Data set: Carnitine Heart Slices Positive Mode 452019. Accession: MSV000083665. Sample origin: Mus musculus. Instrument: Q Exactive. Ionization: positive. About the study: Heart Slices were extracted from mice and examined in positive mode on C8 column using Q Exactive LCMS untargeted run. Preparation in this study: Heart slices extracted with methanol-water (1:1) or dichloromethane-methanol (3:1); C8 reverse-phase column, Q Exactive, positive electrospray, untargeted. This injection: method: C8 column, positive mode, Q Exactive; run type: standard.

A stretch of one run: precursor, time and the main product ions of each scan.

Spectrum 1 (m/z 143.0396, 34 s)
55.935 [50]  56.943 [723]  60.987 [42]  72.938 [477]  74.953 [83]
80.945 [56]  82.942 [51]  84.045 [37]  84.960 [226]  88.932 [43]
90.948 [135]  97.969 [101]  98.060 [38]  113.964 [1000]  116.973 [65]
118.943 [51]  118.967 [43]  120.024 [82]  121.966 [34]  122.019 [256]
130.966 [58]  131.974 [71]

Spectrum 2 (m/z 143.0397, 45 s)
55.935 [38]  56.943 [781]  60.987 [35]  72.938 [531]  74.953 [86]
80.946 [56]  82.942 [62]  84.045 [33]  84.960 [238]  88.933 [47]
89.941 [41]  90.948 [131]  97.065 [33]  97.969 [118]  98.060 [39]
113.964 [1000]  114.965 [41]  116.966 [33]  116.973 [51]  118.943 [76]
118.963 [66]  120.024 [75]  122.019 [231]  130.966 [76]  131.974 [78]

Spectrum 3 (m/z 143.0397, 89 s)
55.055 [33]  55.935 [62]  56.943 [782]  60.987 [31]  72.081 [31]
72.938 [526]  74.953 [77]  78.998 [31]  80.946 [76]  82.942 [87]
84.045 [39]  84.960 [213]  88.932 [51]  89.940 [32]  90.948 [170]
97.065 [31]  97.969 [115]  98.060 [47]  98.097 [35]  113.964 [1000]
116.965 [60]  116.972 [46]  118.943 [81]  118.962 [91]  120.024 [93]
122.019 [238]  130.967 [61]  131.974 [81]

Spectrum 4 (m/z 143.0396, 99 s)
55.055 [44]  55.935 [52]  56.943 [785]  60.987 [37]  72.938 [522]
74.953 [74]  78.998 [34]  80.946 [88]  82.942 [79]  84.045 [30]
84.960 [240]  88.932 [39]  89.940 [37]  90.948 [162]  97.969 [113]
98.061 [42]  98.097 [34]  113.964 [1000]  114.966 [30]  116.966 [44]
116.974 [43]  118.943 [59]  118.962 [94]  120.024 [69]  122.019 [225]
130.966 [43]  131.975 [86]

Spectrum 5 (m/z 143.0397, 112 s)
55.055 [43]  55.935 [48]  56.943 [739]  60.987 [48]  72.081 [41]
72.938 [547]  74.953 [83]  78.998 [31]  80.945 [70]  82.942 [94]
84.960 [230]  88.932 [60]  89.940 [34]  90.948 [124]  97.969 [109]
98.060 [59]  113.964 [1000]  114.966 [30]  116.965 [54]  116.972 [49]
118.943 [74]  118.962 [112]  120.024 [85]  122.019 [253]  130.967 [51]
131.974 [92]

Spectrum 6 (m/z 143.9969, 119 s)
55.055 [32]  56.943 [201]  60.987 [93]  72.938 [136]  78.998 [78]
80.946 [31]  82.942 [35]  84.045 [42]  84.960 [308]  90.948 [54]
97.008 [46]  98.060 [68]  98.097 [32]  98.987 [40]  104.009 [80]
113.964 [232]  116.972 [31]  118.065 [31]  118.962 [41]  120.024 [122]
121.966 [83]  122.019 [1000]  141.978 [35]

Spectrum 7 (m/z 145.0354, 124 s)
60.987 [87]  78.998 [62]  84.960 [254]  91.054 [33]  97.008 [34]
98.060 [42]  98.097 [32]  104.009 [106]  118.065 [115]  120.024 [34]
121.966 [71]  122.019 [1000]  124.015 [55]

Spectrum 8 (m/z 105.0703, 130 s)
53.039 [40]  58.066 [1000]  59.069 [49]  60.045 [66]  60.958 [73]
61.040 [35]  79.055 [37]  81.015 [34]  86.061 [47]  86.097 [32]
105.070 [62]

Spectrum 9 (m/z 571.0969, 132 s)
293.013 [190]  301.072 [1000]  302.075 [139]

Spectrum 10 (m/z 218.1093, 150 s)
127.050 [22]  202.078 [136]  203.085 [503]  204.089 [95]  215.085 [33]
216.092 [32]  218.108 [1000]

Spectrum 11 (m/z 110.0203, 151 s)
67.055 [56]  72.938 [33]  77.999 [549]  79.000 [112]  80.050 [35]
83.061 [35]  86.007 [59]  87.004 [1000]  88.005 [734]  89.002 [123]
96.010 [42]  97.010 [142]  108.045 [32]

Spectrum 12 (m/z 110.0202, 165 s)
67.055 [33]  77.999 [249]  79.000 [163]  87.004 [458]  88.005 [1000]
89.002 [154]  97.010 [191]

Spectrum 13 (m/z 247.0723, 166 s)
57.935 [256]  59.931 [103]  71.941 [63]  72.938 [96]  98.962 [191]
100.957 [76]  112.967 [132]  113.964 [300]  113.985 [158]  115.964 [121]
116.972 [1000]  118.967 [342]  124.087 [326]  131.995 [366]  133.991 [140]
139.988 [374]  141.980 [318]  143.975 [113]  155.011 [84]  173.058 [65]
184.112 [192]  205.045 [73]  206.046 [192]  207.043 [87]  212.107 [324]
213.114 [124]  214.052 [133]  215.051 [662]  216.049 [273]  224.056 [76]
225.059 [61]  227.060 [92]  240.101 [224]  241.109 [204]  245.102 [98]
245.267 [80]

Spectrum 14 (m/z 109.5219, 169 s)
70.010 [32]  77.999 [240]  78.999 [155]  86.007 [30]  87.004 [412]
88.005 [1000]  97.010 [194]  98.014 [33]

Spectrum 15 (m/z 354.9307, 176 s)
184.112 [78]  212.107 [142]  218.868 [68]  268.096 [1000]  269.100 [213]
286.107 [119]  298.074 [71]  305.080 [70]  308.900 [50]  316.085 [85]
319.096 [55]  333.112 [295]  342.117 [38]  353.097 [48]  353.186 [71]

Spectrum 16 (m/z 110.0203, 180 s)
77.999 [102]  78.999 [128]  87.004 [205]  88.005 [1000]  89.002 [135]
97.010 [148]

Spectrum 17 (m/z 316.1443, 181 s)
184.112 [83]  212.107 [141]  213.110 [35]  268.096 [1000]  269.100 [321]
270.102 [36]  286.107 [76]

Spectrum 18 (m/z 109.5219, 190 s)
77.999 [141]  78.999 [189]  87.004 [218]  88.005 [1000]  97.010 [189]

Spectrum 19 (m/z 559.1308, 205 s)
67.054 [21]  71.086 [21]  73.029 [24]  73.047 [35]  81.070 [20]
91.058 [33]  154.998 [23]  155.919 [22]  175.917 [20]  177.109 [19]
227.039 [34]  228.190 [24]  311.299 [29]  346.896 [22]  543.095 [24]
559.131 [1000]

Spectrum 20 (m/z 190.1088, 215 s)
67.030 [146]  68.050 [144]  80.050 [196]  81.045 [164]  83.061 [156]
83.086 [192]  93.070 [214]  105.070 [173]  106.905 [170]  107.061 [622]
107.086 [287]  108.056 [453]  108.905 [178]  109.076 [253]  110.071 [333]
111.079 [189]  118.950 [191]  120.965 [263]  121.101 [211]  121.966 [169]
122.071 [256]  132.056 [162]  133.065 [165]  133.076 [184]  134.071 [188]
135.117 [468]  140.951 [189]  148.087 [916]  149.023 [230]  149.082 [927]
150.090 [303]  150.103 [196]  151.098 [212]  172.087 [290]  173.082 [276]
190.111 [1000]

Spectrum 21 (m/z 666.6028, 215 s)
57.071 [70]  71.086 [38]  75.027 [43]  137.009 [144]  153.003 [515]
154.003 [49]  155.019 [262]  156.998 [70]  171.014 [1000]  172.014 [91]
172.993 [35]  178.035 [97]  194.030 [176]  283.263 [33]  311.294 [253]
312.297 [48]  391.306 [171]  392.308 [70]  414.321 [35]  643.588 [162]
644.588 [61]

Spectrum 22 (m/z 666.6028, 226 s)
57.071 [53]  71.086 [30]  75.027 [59]  137.008 [150]  138.988 [38]
153.003 [618]  154.003 [42]  154.982 [30]  155.019 [242]  156.998 [63]
162.040 [39]  171.014 [1000]  172.013 [76]  172.993 [41]  173.010 [32]
178.035 [90]  194.030 [178]  283.262 [39]  311.293 [196]  312.296 [33]
389.289 [35]  391.305 [172]  392.307 [46]  414.321 [46]  643.588 [159]
644.586 [61]

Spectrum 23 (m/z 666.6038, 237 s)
57.071 [51]  75.027 [54]  137.008 [142]  153.003 [509]  155.019 [270]
156.998 [50]  162.040 [52]  171.014 [1000]  172.014 [76]  172.993 [42]
178.035 [87]  194.030 [156]  283.262 [32]  311.294 [153]  391.305 [176]
392.309 [44]  414.320 [60]  643.586 [150]  644.588 [77]

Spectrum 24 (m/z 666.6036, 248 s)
75.027 [51]  137.008 [105]  153.003 [527]  154.003 [36]  154.982 [33]
155.019 [281]  156.998 [52]  162.040 [32]  171.014 [1000]  172.013 [88]
172.993 [37]  178.035 [99]  194.030 [196]  311.294 [108]  389.287 [32]
391.305 [153]  392.307 [33]  407.301 [31]  414.322 [62]  643.586 [147]
644.588 [65]

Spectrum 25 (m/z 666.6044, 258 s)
57.071 [39]  75.027 [48]  137.008 [153]  138.988 [31]  153.003 [590]
154.003 [47]  154.983 [35]  155.019 [291]  156.999 [65]  162.040 [33]
171.014 [1000]  172.014 [110]  172.993 [48]  178.035 [115]  194.030 [203]
283.263 [36]  311.294 [150]  312.297 [31]  389.289 [38]  391.306 [178]
392.307 [44]  407.299 [39]  414.321 [56]  643.588 [153]  644.591 [67]

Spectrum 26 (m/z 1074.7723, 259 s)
96.124 [12]  171.015 [13]  235.873 [14]  316.810 [13]  544.744 [14]
659.699 [15]  804.853 [15]  1074.769 [1000]

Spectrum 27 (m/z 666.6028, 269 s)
75.027 [52]  137.008 [129]  138.988 [36]  153.003 [523]  154.004 [41]
154.982 [44]  155.019 [251]  156.998 [46]  162.040 [59]  171.014 [1000]
172.014 [84]  172.993 [33]  178.035 [98]  194.030 [201]  311.294 [130]
312.298 [34]  391.305 [214]  392.306 [70]  407.299 [35]  414.322 [60]
643.587 [195]  644.590 [93]

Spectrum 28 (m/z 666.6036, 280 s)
57.071 [39]  75.027 [47]  137.008 [128]  138.988 [37]  153.003 [548]
154.003 [45]  155.019 [267]  156.998 [71]  171.014 [1000]  172.014 [102]
178.035 [114]  194.030 [185]  311.294 [129]  391.305 [218]  392.308 [67]
414.323 [66]  643.585 [180]  644.588 [73]

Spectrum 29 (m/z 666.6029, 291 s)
57.071 [47]  75.027 [61]  137.009 [170]  153.003 [546]  155.019 [317]
156.998 [52]  171.014 [1000]  172.013 [134]  178.034 [115]  194.030 [199]
311.293 [104]  389.289 [57]  391.305 [148]  392.308 [55]  414.320 [64]
643.586 [150]  644.590 [83]

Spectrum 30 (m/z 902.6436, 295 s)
236.763 [21]  311.294 [30]  777.259 [27]  902.641 [1000]

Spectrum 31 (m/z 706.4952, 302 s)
57.071 [557]  125.950 [42]  251.046 [157]  322.278 [42]  327.078 [1000]
328.081 [155]  383.141 [502]  437.219 [46]  439.203 [873]  440.205 [211]
495.266 [644]  496.268 [86]  551.326 [294]  607.390 [662]  608.391 [197]
663.454 [452]  664.456 [180]  665.474 [56]

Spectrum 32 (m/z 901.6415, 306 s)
67.055 [19]  109.101 [15]  133.086 [14]  146.036 [12]  311.296 [15]
549.912 [15]  901.639 [1000]

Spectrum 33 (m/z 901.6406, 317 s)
70.143 [21]  70.147 [37]  82.185 [14]  97.080 [15]  182.663 [15]
281.663 [18]  901.639 [1000]

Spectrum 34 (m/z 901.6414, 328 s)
70.877 [15]  76.877 [10]  95.085 [11]  192.073 [9]  330.806 [12]
899.761 [15]  901.638 [1000]

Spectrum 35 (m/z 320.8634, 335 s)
91.055 [38]  184.889 [1000]  185.889 [103]  252.876 [289]  253.876 [33]
319.134 [50]  319.166 [282]

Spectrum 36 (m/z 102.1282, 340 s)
55.055 [31]  57.071 [39]  58.066 [122]  59.061 [1000]  60.045 [136]
74.097 [38]  85.029 [33]  87.068 [68]  100.076 [44]  102.128 [239]

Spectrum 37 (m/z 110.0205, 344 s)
71.102 [31]  77.999 [281]  78.999 [191]  79.997 [32]  87.004 [460]
88.005 [1000]  89.002 [152]  97.010 [165]

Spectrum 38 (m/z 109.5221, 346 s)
77.999 [525]  78.999 [193]  86.007 [49]  87.004 [718]  88.005 [1000]
97.010 [205]

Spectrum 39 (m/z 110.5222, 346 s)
77.999 [332]  78.999 [153]  79.997 [61]  87.005 [548]  88.005 [1000]
89.002 [417]  97.010 [189]  98.008 [64]

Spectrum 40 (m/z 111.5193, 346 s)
77.999 [310]  78.999 [170]  79.997 [67]  87.005 [549]  88.005 [1000]
89.002 [346]  90.001 [58]  97.010 [135]  98.008 [61]
